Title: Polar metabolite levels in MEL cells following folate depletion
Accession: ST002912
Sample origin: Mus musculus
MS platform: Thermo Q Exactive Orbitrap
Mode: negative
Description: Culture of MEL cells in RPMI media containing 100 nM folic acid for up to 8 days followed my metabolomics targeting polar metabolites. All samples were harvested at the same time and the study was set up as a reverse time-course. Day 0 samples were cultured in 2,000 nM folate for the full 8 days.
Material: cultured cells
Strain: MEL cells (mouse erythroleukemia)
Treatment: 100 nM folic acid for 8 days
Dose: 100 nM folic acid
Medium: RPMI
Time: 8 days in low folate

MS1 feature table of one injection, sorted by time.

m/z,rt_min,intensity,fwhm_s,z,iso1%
116.074,4.60,5.6e4,16,-,-
129.015,4.60,5.0e4,10,-,-
358.065,4.60,4.4e4,13,-,-
99.020,4.60,4.2e4,210,-,-
323.151,4.60,3.3e4,23,-,-
237.150,4.60,2.7e4,12,-,-
148.953,4.60,2.4e4,60,-,-
216.020,4.60,2.4e4,16,-,-
411.043,4.62,1.7e5,23,-,-
279.085,4.62,1.0e5,20,-,-
146.046,4.62,4.3e4,22,-,-
146.083,4.62,4.3e4,49,-,-
164.059,4.62,4.2e4,33,-,-
134.009,4.62,3.6e4,28,-,-
806.562,4.62,2.7e4,16,-,-
148.026,4.62,2.4e4,14,-,-
243.013,4.65,1.6e5,30,-,-
170.997,4.65,9.1e4,216,-,-
186.041,4.65,5.6e4,22,-,-
421.045,4.65,5.2e4,32,-,-
218.093,4.65,4.7e4,10,-,-
185.013,4.65,3.9e4,26,-,-
223.135,4.65,3.9e4,216,-,-
118.958,4.65,3.7e4,72,-,-
339.328,4.65,3.4e4,15,-,-
780.582,4.65,3.0e4,23,-,-
287.042,4.67,1.7e5,25,1,17
142.015,4.67,8.4e4,96,-,-
501.181,4.67,6.2e4,27,-,-
121.052,4.67,6.0e4,13,-,-
94.951,4.67,3.5e4,33,-,-
433.025,4.67,3.4e4,17,-,-
250.037,4.67,3.2e4,36,-,-
137.967,4.67,2.4e4,31,-,-
210.987,4.70,1.2e5,23,-,-
248.081,4.70,4.8e4,49,-,-
243.052,4.70,4.8e4,23,-,-
163.025,4.70,3.1e4,38,-,-
301.991,4.70,3.0e4,10,-,-
388.022,4.70,3.0e4,23,-,-
96.978,4.72,4.8e5,67,-,-
381.033,4.72,1.4e5,29,-,-
389.018,4.72,1.3e5,20,-,-
152.981,4.72,9.4e4,35,-,-
443.070,4.72,5.5e4,26,-,-
327.191,4.72,4.4e4,90,-,-
370.957,4.72,3.3e4,22,-,-
253.020,4.72,3.3e4,22,-,-
132.049,4.72,3.1e4,17,-,-
178.994,4.72,3.0e4,10,-,-
227.166,4.72,2.9e4,14,-,-
99.009,4.74,4.9e5,99,-,-
130.051,4.74,2.9e5,14,-,-
149.046,4.74,2.9e5,30,-,-
175.025,4.74,1.8e5,29,-,-
250.146,4.74,5.0e4,169,-,-
137.987,4.74,4.3e4,62,-,-
139.002,4.74,4.3e4,26,-,-
94.950,4.74,4.3e4,175,-,-
309.281,4.74,3.2e4,74,-,-
412.047,4.74,3.2e4,14,-,-
71.014,4.77,4.5e5,39,-,-
300.988,4.77,3.0e5,17,-,-
288.930,4.77,2.2e5,25,-,-
182.992,4.77,1.1e5,32,-,-
250.979,4.77,5.5e4,35,-,-
320.957,4.77,4.4e4,38,-,-
112.972,4.77,4.0e4,20,-,-
316.951,4.77,3.4e4,12,-,-
118.041,4.77,3.0e4,16,-,-
132.057,4.79,7.4e4,6,-,-
301.141,4.79,7.0e4,25,-,-
295.996,4.79,4.7e4,49,-,-
191.009,4.79,4.7e4,22,-,-
325.005,4.79,4.5e4,32,-,-
164.064,4.79,4.4e4,7,-,-
174.057,4.79,4.4e4,27,-,-
159.103,4.79,4.1e4,29,-,-
316.027,4.79,4.0e4,210,-,-
180.077,4.79,3.9e4,19,-,-
395.391,4.79,3.5e4,26,-,-
133.014,4.82,1.1e5,29,-,-
95.006,4.82,3.8e4,131,-,-
96.009,4.82,3.6e4,16,-,-
477.054,4.82,3.4e4,17,-,-
192.104,4.82,3.0e4,38,-,-
395.048,4.84,8.9e4,33,-,-
344.148,4.84,6.8e4,41,-,-
107.934,4.84,4.3e4,43,-,-
238.010,4.84,3.9e4,77,-,-
363.022,4.84,2.7e4,13,-,-
381.204,4.84,2.4e4,20,-,-
130.051,4.86,3.3e5,29,-,-
176.104,4.86,5.2e4,17,-,-
191.108,4.86,4.5e4,168,-,-
213.125,4.86,4.1e4,45,-,-
259.921,4.86,3.0e4,9,-,-
279.125,4.86,3.0e4,27,-,-
284.993,4.89,1.0e5,14,-,-
269.140,4.89,4.2e4,58,-,-
